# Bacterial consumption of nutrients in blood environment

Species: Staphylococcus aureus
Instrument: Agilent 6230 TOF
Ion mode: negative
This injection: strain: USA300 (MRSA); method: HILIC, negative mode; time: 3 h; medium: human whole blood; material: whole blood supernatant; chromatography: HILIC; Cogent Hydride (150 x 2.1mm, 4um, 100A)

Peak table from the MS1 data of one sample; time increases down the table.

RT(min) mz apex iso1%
2.39 564.933 2.9e4 -
2.39 466.124 2.5e4 -
2.39 156.997 1.3e4 -
2.39 584.279 7.4e3 -
2.39 288.998 6.7e3 -
2.39 368.085 6.2e3 -
2.40 554.252 2.6e4 -
2.40 596.297 2.2e4 -
2.40 586.914 8.5e3 -
2.42 1063.934 6.5e3 -
2.42 295.001 6.2e3 -
2.44 256.090 2.4e4 -
2.44 452.187 8.3e3 -
2.44 577.065 6.9e3 -
2.45 507.254 3.4e4 -
2.45 390.890 3.0e4 -
2.45 292.068 2.2e4 -
2.45 537.064 1.9e4 -
2.45 479.220 1.9e4 -
2.45 635.874 1.7e4 -
2.45 521.236 1.7e4 -
2.45 653.305 1.4e4 44
2.45 735.338 1.4e4 53
2.45 532.254 1.3e4 -
2.45 279.047 1.1e4 -
2.45 508.241 1.0e4 -
2.45 546.266 1.0e4 -
2.45 407.132 9.9e3 -
2.45 523.088 9.5e3 -
2.45 364.945 8.7e3 -
2.45 426.155 8.6e3 -
2.45 278.016 7.6e3 -
2.45 597.294 7.5e3 -
2.45 782.871 6.1e3 -
2.45 880.849 6.1e3 -
2.47 217.044 1.8e4 -
2.47 489.133 1.7e4 -
2.47 503.160 1.5e4 -
2.47 721.318 1.3e4 51
2.47 412.144 1.1e4 -
2.47 755.832 1.0e4 -
2.47 421.148 9.1e3 -
2.47 509.077 8.7e3 -
2.47 499.161 7.9e3 -
2.47 362.958 7.3e3 -
2.47 572.003 7.1e3 -
2.47 474.118 6.6e3 -
2.49 112.936 2.4e4 -
2.49 254.985 1.6e4 -
2.49 595.274 1.5e4 -
2.49 352.891 1.1e4 -
2.49 243.011 9.2e3 -
2.49 549.236 8.4e3 -
2.49 219.046 7.4e3 -
2.49 526.832 7.3e3 -
2.49 518.227 7.0e3 -
2.49 548.815 6.9e3 -
2.49 584.163 6.7e3 -
2.49 158.949 6.7e3 -
2.49 291.056 6.2e3 -
2.50 501.144 3.3e4 -
2.50 771.500 2.9e4 57
2.50 693.252 2.7e4 -
2.50 510.858 2.4e4 -
2.50 532.840 2.3e4 -
2.50 630.817 2.1e4 -
2.50 304.992 1.8e4 -
2.50 216.927 1.4e4 -
2.50 254.913 1.4e4 -
2.50 485.145 1.3e4 -
2.50 505.225 1.3e4 -
2.50 154.925 1.1e4 -
2.50 533.221 1.1e4 -
2.50 749.351 9.8e3 -
2.50 652.799 9.0e3 -
2.50 336.886 8.9e3 -
2.50 475.111 8.6e3 -
2.50 428.858 8.5e3 -
2.50 334.884 8.3e3 -
2.50 309.160 7.6e3 -
2.50 431.209 7.6e3 -
2.50 735.441 7.2e3 -
2.50 512.824 6.9e3 -
2.50 475.201 6.7e3 -
2.50 549.114 6.6e3 -
2.50 707.307 6.5e3 -
2.50 750.778 6.5e3 -
2.50 445.222 6.4e3 -
2.50 579.281 6.4e3 -
2.52 314.904 2.8e4 -
2.52 146.922 2.5e4 -
2.52 83.975 2.4e4 -
2.52 473.115 1.8e4 -
2.52 178.840 1.5e4 -
2.52 173.984 1.2e4 -
2.52 434.862 1.2e4 -
2.52 481.172 1.1e4 -
2.52 469.140 9.6e3 -
2.52 765.211 9.2e3 -
2.52 252.911 8.8e3 -
